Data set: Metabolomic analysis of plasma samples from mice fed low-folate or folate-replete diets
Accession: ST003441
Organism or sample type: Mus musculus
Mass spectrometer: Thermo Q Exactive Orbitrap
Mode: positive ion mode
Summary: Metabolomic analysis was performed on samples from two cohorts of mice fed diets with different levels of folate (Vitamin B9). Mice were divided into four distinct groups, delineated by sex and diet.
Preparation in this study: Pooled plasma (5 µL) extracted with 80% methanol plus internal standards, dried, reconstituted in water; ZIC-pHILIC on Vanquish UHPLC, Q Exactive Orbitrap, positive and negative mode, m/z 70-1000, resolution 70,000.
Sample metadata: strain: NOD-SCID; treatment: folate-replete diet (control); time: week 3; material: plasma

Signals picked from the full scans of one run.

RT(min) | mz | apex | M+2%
11.08 | 755.660 | 5.4e5 | -
11.08 | 316.127 | 3.2e5 | -
11.08 | 310.113 | 3.2e5 | -
11.10 | 734.352 | 4.1e5 | -
11.10 | 798.640 | 3.4e5 | -
11.12 | 717.014 | 3.7e5 | -
11.14 | 798.725 | 4.9e5 | -
11.16 | 755.741 | 4.9e5 | -
11.16 | 142.948 | 4.4e5 | -
11.16 | 822.193 | 4.3e5 | -
11.18 | 735.776 | 8.6e5 | -
11.18 | 347.180 | 7.6e5 | -
11.18 | 776.482 | 5.5e5 | -
11.18 | 212.139 | 4.6e5 | -
11.18 | 212.105 | 2.6e5 | -
11.20 | 755.633 | 7.2e5 | -
11.20 | 736.015 | 3.6e5 | -
11.22 | 291.155 | 6.1e5 | -
11.22 | 776.651 | 4.3e5 | -
11.24 | 295.150 | 1.0e6 | -
11.24 | 776.596 | 7.0e5 | -
11.24 | 716.958 | 5.0e5 | -
11.24 | 873.479 | 4.2e5 | -
11.26 | 735.672 | 5.3e5 | -
11.28 | 776.538 | 6.4e5 | -
11.28 | 734.568 | 6.1e5 | -
11.28 | 822.397 | 5.9e5 | -
11.28 | 798.240 | 4.6e5 | -
11.30 | 798.699 | 9.1e5 | -
11.30 | 735.855 | 4.8e5 | -
11.30 | 716.985 | 3.9e5 | -
11.30 | 234.145 | 2.5e5 | -
11.32 | 175.144 | 9.7e5 | -
11.32 | 205.118 | 4.9e5 | -
11.32 | 155.107 | 2.0e5 | -
11.34 | 755.199 | 7.3e5 | -
11.34 | 847.072 | 6.0e5 | -
11.34 | 291.130 | 5.3e5 | -
11.34 | 716.729 | 2.7e5 | -
11.36 | 735.691 | 2.6e5 | -
11.38 | 732.862 | 3.2e5 | -
11.38 | 405.161 | 2.6e5 | -
11.40 | 254.161 | 9.8e5 | -
11.44 | 798.756 | 5.3e5 | -
11.44 | 733.531 | 3.6e5 | -
11.44 | 164.930 | 1.9e5 | -
11.46 | 716.829 | 4.2e5 | -
11.46 | 797.380 | 3.6e5 | -
11.48 | 774.520 | 2.5e5 | -
11.50 | 836.609 | 3.3e5 | -
11.50 | 901.759 | 2.8e5 | -
11.52 | 221.149 | 7.1e5 | -
11.52 | 735.880 | 3.1e5 | -
11.52 | 809.585 | 3.0e5 | -
11.52 | 753.873 | 2.9e5 | -
11.54 | 452.080 | 3.0e5 | -
11.54 | 298.052 | 2.1e5 | -
11.56 | 434.105 | 3.3e5 | -
11.58 | 776.622 | 4.5e5 | -
11.60 | 131.107 | 1.5e5 | -
11.62 | 873.479 | 2.9e5 | -
11.64 | 277.103 | 7.1e5 | -
11.64 | 785.651 | 4.7e5 | -
11.66 | 754.496 | 2.6e5 | -
11.66 | 392.055 | 2.3e5 | -
11.66 | 755.824 | 2.2e5 | -
11.66 | 298.137 | 2.1e5 | -
11.69 | 774.483 | 1.9e5 | -
11.69 | 822.219 | 1.7e5 | -
11.71 | 786.656 | 2.0e5 | -
11.73 | 776.596 | 3.2e5 | -
11.73 | 904.589 | 2.6e5 | -
11.75 | 138.055 | 3.4e5 | -
11.75 | 220.925 | 1.8e5 | -
11.75 | 164.930 | 1.5e5 | -
11.77 | 420.318 | 2.6e5 | -
11.79 | 262.140 | 4.6e5 | -
11.79 | 313.175 | 1.1e5 | -
11.81 | 797.095 | 2.5e5 | -
11.85 | 405.199 | 1.5e5 | -
11.87 | 673.229 | 4.0e5 | -
11.87 | 627.533 | 1.6e5 | -
11.91 | 763.593 | 1.8e5 | -
11.91 | 215.094 | 1.2e5 | -
11.91 | 132.102 | 1.1e5 | -
11.91 | 87.511 | 9.5e4 | -
11.93 | 157.170 | 3.1e5 | -
11.93 | 128.953 | 2.5e5 | -
11.93 | 735.571 | 2.2e5 | -
11.93 | 86.060 | 1.5e5 | -
11.95 | 265.131 | 9.5e4 | -
11.97 | 798.727 | 2.3e5 | -
11.99 | 201.984 | 3.8e5 | -
11.99 | 798.244 | 3.5e5 | -
11.99 | 755.660 | 3.4e5 | -
11.99 | 735.881 | 2.6e5 | -
11.99 | 218.150 | 1.8e5 | -
12.01 | 776.458 | 3.4e5 | -
12.01 | 776.733 | 2.6e5 | -
12.01 | 236.073 | 1.3e5 | -
12.03 | 144.066 | 1.2e5 | -
12.05 | 130.086 | 1.0e6 | -
12.05 | 250.051 | 6.0e5 | -
12.05 | 129.102 | 4.4e5 | -
12.05 | 150.027 | 1.4e5 | -
12.05 | 313.176 | 1.1e5 | -
12.07 | 613.158 | 9.8e5 | -
12.07 | 307.083 | 4.4e5 | -
12.07 | 641.148 | 3.5e5 | -
12.07 | 635.140 | 2.4e5 | -
12.07 | 774.589 | 2.2e5 | -
12.07 | 873.449 | 1.6e5 | -
12.09 | 310.087 | 5.6e5 | -
12.09 | 780.548 | 1.4e5 | -
12.11 | 755.608 | 3.7e5 | -
12.11 | 290.087 | 2.4e5 | -
12.11 | 832.581 | 1.8e5 | -
12.11 | 121.966 | 1.8e5 | -
12.15 | 798.896 | 1.6e5 | -
12.19 | 175.144 | 3.3e5 | -
12.19 | 815.691 | 1.5e5 | -
12.21 | 776.735 | 3.4e5 | -
12.21 | 375.053 | 1.7e5 | -
12.23 | 327.008 | 2.3e5 | -
12.23 | 147.076 | 2.1e5 | -
12.25 | 811.664 | 3.6e5 | -
12.25 | 798.842 | 3.5e5 | -
12.25 | 164.920 | 2.9e5 | -
12.25 | 84.508 | 1.4e5 | -
12.27 | 262.888 | 4.2e5 | -
12.29 | 142.939 | 6.1e5 | -
12.29 | 165.113 | 2.4e5 | -
12.29 | 798.667 | 2.4e5 | -
12.29 | 370.098 | 1.8e5 | -
12.29 | 731.605 | 1.6e5 | -
12.31 | 278.861 | 1.2e5 | -
12.33 | 176.961 | 3.9e5 | -
12.33 | 168.069 | 3.0e5 | -
12.33 | 103.955 | 1.8e5 | -
12.33 | 627.533 | 1.2e5 | -
12.35 | 133.028 | 2.8e5 | -
12.35 | 755.739 | 2.7e5 | -
12.35 | 152.047 | 2.7e5 | -
12.35 | 864.576 | 2.6e5 | -
12.35 | 290.072 | 2.0e5 | -
12.35 | 212.014 | 1.5e5 | -
12.35 | 815.634 | 1.5e5 | -
12.37 | 248.021 | 3.1e5 | -
12.37 | 790.621 | 2.1e5 | -
12.37 | 809.586 | 1.9e5 | -
12.37 | 763.596 | 1.7e5 | -
12.37 | 836.544 | 1.4e5 | -
12.39 | 787.663 | 4.1e5 | -
12.39 | 212.087 | 3.6e5 | -
12.39 | 137.983 | 2.8e5 | -
12.39 | 220.916 | 1.9e5 | -
12.39 | 812.668 | 1.6e5 | -
12.39 | 290.269 | 1.6e5 | -
12.41 | 212.106 | 3.5e5 | -
12.43 | 213.094 | 2.4e5 | -
12.43 | 193.034 | 2.4e5 | -
12.43 | 215.094 | 1.8e5 | -
12.43 | 212.177 | 1.7e5 | -
12.43 | 199.181 | 1.2e5 | -
12.43 | 175.024 | 1.1e5 | -
12.45 | 210.061 | 6.9e5 | -
12.45 | 194.085 | 2.7e5 | -
12.45 | 800.613 | 2.6e5 | -
12.45 | 838.627 | 1.4e5 | -
12.45 | 129.018 | 1.3e5 | -
12.45 | 838.560 | 1.2e5 | -
12.45 | 144.066 | 1.1e5 | -
12.47 | 813.682 | 7.5e5 | -
12.47 | 799.667 | 1.5e5 | -
12.47 | 87.511 | 1.1e5 | -
12.49 | 256.030 | 3.5e5 | -
12.49 | 297.056 | 3.2e5 | -
12.49 | 616.175 | 1.2e5 | -
12.51 | 814.628 | 3.1e5 | -
12.51 | 230.990 | 2.3e5 | -
12.51 | 189.113 | 1.5e5 | -
12.52 | 236.998 | 4.9e5 | -
12.52 | 822.307 | 2.9e5 | -
12.52 | 847.132 | 1.9e5 | -
12.52 | 400.243 | 1.7e5 | -
12.52 | 364.244 | 1.4e5 | -
12.52 | 270.156 | 1.2e5 | -
12.54 | 83.060 | 2.4e5 | -
12.54 | 402.226 | 2.4e5 | -
12.54 | 202.180 | 1.9e5 | -
12.54 | 274.041 | 1.6e5 | -
12.54 | 755.714 | 1.4e5 | -
12.56 | 160.076 | 9.9e5 | -
12.56 | 931.814 | 1.3e5 | -
12.56 | 674.231 | 1.0e5 | -
12.58 | 177.102 | 1.2e5 | -
12.60 | 70.065 | 4.6e5 | -
12.60 | 165.088 | 4.4e5 | -
12.60 | 344.184 | 3.3e5 | -
12.60 | 155.079 | 2.7e5 | -
